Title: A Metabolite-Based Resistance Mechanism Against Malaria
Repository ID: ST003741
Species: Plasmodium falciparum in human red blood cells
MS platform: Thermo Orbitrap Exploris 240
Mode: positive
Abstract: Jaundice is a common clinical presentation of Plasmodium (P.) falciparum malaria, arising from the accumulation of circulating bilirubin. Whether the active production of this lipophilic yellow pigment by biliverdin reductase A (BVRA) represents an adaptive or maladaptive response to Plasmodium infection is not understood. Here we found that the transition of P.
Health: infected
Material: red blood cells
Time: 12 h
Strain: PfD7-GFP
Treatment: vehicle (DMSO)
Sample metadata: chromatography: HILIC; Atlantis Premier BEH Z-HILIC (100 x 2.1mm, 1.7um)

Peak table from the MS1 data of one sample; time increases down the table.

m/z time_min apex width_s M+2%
173.1092 4.86 2.7e5 6 -
166.0798 4.86 1.7e5 6 -
302.1163 4.86 1.4e5 19 -
303.1054 4.86 7.0e4 8 -
166.0759 4.86 6.9e4 11 -
367.1427 4.86 6.4e4 17 -
619.1624 4.87 1.9e5 66 -
325.0874 4.87 1.4e5 11 -
788.2769 4.87 1.4e5 22 -
133.0986 4.87 1.1e5 6 -
210.0497 4.87 9.7e4 17 -
341.0613 4.87 7.1e4 8 -
767.2243 4.87 6.2e4 13 -
171.1026 4.89 3.2e5 14 -
196.0937 4.89 2.8e5 15 -
172.1086 4.89 2.0e5 4 -
803.2357 4.89 1.3e5 22 17
86.0972 4.89 1.1e5 5 -
387.0842 4.89 1.0e5 19 -
191.0092 4.89 6.1e4 13 -
131.0489 4.90 1.8e5 18 -
167.0832 4.90 1.8e5 8 -
779.2585 4.90 1.7e5 20 -
212.1060 4.90 8.4e4 38 -
149.0594 4.92 3.7e5 18 -
787.2740 4.92 2.8e5 23 -
282.1807 4.92 1.0e5 13 -
204.1143 4.92 7.7e4 9 -
336.1694 4.92 6.8e4 8 -
166.0818 4.93 3.8e5 14 -
118.0860 4.93 2.6e5 39 -
204.1159 4.93 2.0e5 8 -
204.1300 4.93 1.6e5 7 -
103.0540 4.93 1.4e5 6 -
166.0939 4.93 1.2e5 4 -
166.0930 4.93 1.1e5 12 -
61.0476 4.93 1.0e5 19 -
207.1124 4.93 6.0e4 21 -
200.1277 4.95 2.7e5 10 -
190.0859 4.95 1.6e5 19 -
353.0999 4.95 8.1e4 13 -
137.0707 4.95 7.2e4 17 -
80.0493 4.95 6.7e4 10 -
166.0822 4.96 4.6e5 7 -
132.0976 4.96 1.9e5 10 -
171.1488 4.99 2.6e5 40 -
92.1100 4.99 2.6e5 10 -
106.0860 4.99 1.1e5 14 -
315.0752 4.99 6.9e4 21 -
132.0807 4.99 6.9e4 8 -
309.1374 5.03 8.3e4 15 -
243.1699 5.03 7.6e4 21 -
240.1226 5.04 3.2e5 19 -
158.1173 5.04 2.1e5 21 -
319.2221 5.04 6.2e4 22 -
168.0685 5.06 1.1e5 38 -
204.1106 5.06 6.7e4 25 -
204.1276 5.07 3.7e5 20 -
204.1289 5.07 3.2e5 25 -
86.0979 5.07 7.2e4 18 -
616.2070 5.07 7.1e4 17 -
204.1325 5.07 6.6e4 16 -
794.5463 5.07 6.5e4 15 -
745.2745 5.09 2.1e5 17 -
461.3576 5.09 2.0e5 20 -
275.0532 5.09 9.6e4 15 -
83.0305 5.09 7.5e4 6 -
76.0391 5.10 3.2e5 14 -
205.1198 5.10 1.8e5 22 -
138.1154 5.10 1.7e5 18 -
769.2516 5.10 1.7e5 17 -
754.2865 5.10 1.5e5 18 -
785.2253 5.10 8.0e4 14 -
319.1156 5.12 1.1e5 14 -
60.0443 5.13 4.1e5 4 -
746.2778 5.13 1.2e5 15 -
462.3611 5.13 6.4e4 16 -
92.1100 5.15 4.8e5 13 -
132.0810 5.15 1.0e5 6 -
132.1215 5.15 8.8e4 4 -
132.0918 5.15 8.2e4 5 -
447.2017 5.15 8.2e4 13 -
85.0282 5.15 6.9e4 23 -
87.0995 5.16 5.2e5 12 -
60.0442 5.16 4.5e5 28 -
133.0986 5.16 3.4e5 19 -
205.1284 5.16 1.5e5 21 -
173.1281 5.16 1.1e5 22 -
269.0876 5.16 7.5e4 14 -
114.0659 5.18 2.6e5 90 -
86.0982 5.18 8.8e4 5 -
360.1983 5.20 1.0e5 12 -
234.0266 5.20 7.9e4 17 -
200.1278 5.21 5.1e5 29 -
307.0433 5.21 1.0e5 15 -
209.0915 5.21 8.0e4 15 -
132.1075 5.23 1.8e5 13 -
170.1172 5.23 1.1e5 22 -
132.1110 5.23 5.9e4 15 -
132.0989 5.24 3.1e5 4 -
